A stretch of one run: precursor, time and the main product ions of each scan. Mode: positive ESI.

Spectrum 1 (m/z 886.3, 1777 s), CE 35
mz	abundance %
272.3	48
345.4	46
382.5	37
398.2	48
400.1	43
433.1	49
496.0	50
552.8	36
740.2	100
838.2	58

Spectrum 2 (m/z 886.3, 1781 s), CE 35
mz	abundance %
249.2	67
249.5	72
353.5	69
429.7	63
458.7	67
481.1	68
560.1	55
564.0	66
715.0	56
837.2	100

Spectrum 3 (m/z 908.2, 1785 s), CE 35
mz	abundance %
381.1	10
476.1	20
762.2	100
763.2	35
851.2	12

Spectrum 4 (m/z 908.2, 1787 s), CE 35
mz	abundance %
381.1	4
381.1	10
476.1	17
705.2	4
762.2	100
763.2	35
851.2	10

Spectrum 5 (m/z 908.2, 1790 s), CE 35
mz	abundance %
381.1	10
476.1	21
762.2	100
763.2	34
851.2	11

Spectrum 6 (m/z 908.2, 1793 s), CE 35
mz	abundance %
381.1	4
381.1	11
476.1	18
705.2	5
762.2	100
763.2	33
851.2	10

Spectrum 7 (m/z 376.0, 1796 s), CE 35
mz	abundance %
154.0	10
308.0	100

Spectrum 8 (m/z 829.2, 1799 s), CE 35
mz	abundance %
230.6	74
447.0	85
465.4	77
488.5	78
502.3	65
508.9	77
583.3	94
589.0	76
649.8	100
652.6	75

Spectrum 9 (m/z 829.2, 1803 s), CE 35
mz	abundance %
223.5	63
243.3	48
247.8	51
260.1	52
315.0	46
473.7	46
547.2	49
573.7	60
583.3	58
583.3	100

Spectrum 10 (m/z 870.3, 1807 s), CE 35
mz	abundance %
433.1	7
438.2	17
438.2	100
439.2	15
595.2	5

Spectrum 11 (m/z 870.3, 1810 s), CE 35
mz	abundance %
433.1	7
438.2	18
438.2	100
439.2	15
595.2	5

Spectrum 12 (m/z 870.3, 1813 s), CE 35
mz	abundance %
438.2	17
438.2	100
439.2	18
595.2	4

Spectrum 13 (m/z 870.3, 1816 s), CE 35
mz	abundance %
438.2	18
438.2	100
439.2	21
595.2	5

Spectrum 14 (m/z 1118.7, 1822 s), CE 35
mz	abundance %
347.9	82
464.1	89
574.2	75
657.6	73
748.6	83
818.2	86
827.9	100
880.5	77
904.3	91
933.6	81

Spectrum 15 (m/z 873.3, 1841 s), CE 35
mz	abundance %
277.0	71
336.2	79
396.8	72
433.1	100
491.4	78
558.4	74
570.2	74
613.5	75
803.7	88
807.2	74

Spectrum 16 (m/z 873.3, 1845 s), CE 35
mz	abundance %
291.0	28
320.8	29
320.8	27
433.1	100
436.5	26
446.0	27
495.8	31
509.6	39
646.1	29
800.4	27

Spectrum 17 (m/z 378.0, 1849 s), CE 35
mz	abundance %
103.3	4
154.0	16
154.5	14
155.0	19
308.0	41
308.0	87
309.0	37
309.0	73
310.0	44
310.0	100

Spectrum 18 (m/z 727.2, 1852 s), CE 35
mz	abundance %
366.9	14
428.2	14
432.0	14
433.1	15
433.1	100
449.1	18
581.2	30
595.2	66
598.1	14
661.2	15

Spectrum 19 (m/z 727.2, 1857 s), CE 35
mz	abundance %
216.6	8
433.1	17
433.1	100
449.1	6
581.2	5
595.2	7
595.2	41

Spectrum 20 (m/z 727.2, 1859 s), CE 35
mz	abundance %
216.6	8
433.1	18
433.1	100
581.2	5
595.2	7
595.2	40

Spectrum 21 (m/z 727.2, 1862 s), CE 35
mz	abundance %
216.6	8
433.1	17
433.1	100
581.2	7
595.2	7
595.2	41

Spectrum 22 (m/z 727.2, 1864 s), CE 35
mz	abundance %
216.6	8
433.1	18
433.1	100
449.1	6
581.2	6
595.2	7
595.2	42

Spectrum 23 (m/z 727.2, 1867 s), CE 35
mz	abundance %
216.6	4
216.6	8
433.1	17
433.1	100
449.1	6
581.2	7
595.2	6
595.2	38

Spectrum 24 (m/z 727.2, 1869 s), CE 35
mz	abundance %
216.6	4
216.6	8
433.1	17
433.1	100
449.1	6
581.2	6
595.2	6
595.2	38

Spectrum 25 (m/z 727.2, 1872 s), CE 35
mz	abundance %
216.6	5
216.6	8
433.1	17
433.1	100
449.1	5
581.2	7
595.2	7
595.2	43

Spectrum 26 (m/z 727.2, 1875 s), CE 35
mz	abundance %
216.6	5
216.6	8
433.1	18
433.1	100
449.1	12
581.2	9
589.1	5
595.2	8
595.2	55
626.3	5

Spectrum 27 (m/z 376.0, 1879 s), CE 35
mz	abundance %
154.0	5
308.0	19
308.0	100

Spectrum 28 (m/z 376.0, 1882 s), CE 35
mz	abundance %
154.0	5
308.0	20
308.0	100

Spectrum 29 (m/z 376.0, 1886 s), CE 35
mz	abundance %
154.0	4
308.0	19
308.0	100

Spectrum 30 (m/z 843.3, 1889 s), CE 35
mz	abundance %
297.1	62
309.1	62
323.2	100
399.6	69
541.9	65
561.9	69
563.9	66
642.9	74
666.2	82
735.1	62

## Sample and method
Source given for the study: Lotus japonicus
Mass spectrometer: LTQ-FT (Thermo Fisher Scientific)
This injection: ecotype: B-129; organism: Lotus japonicus; tissue: leaf
Data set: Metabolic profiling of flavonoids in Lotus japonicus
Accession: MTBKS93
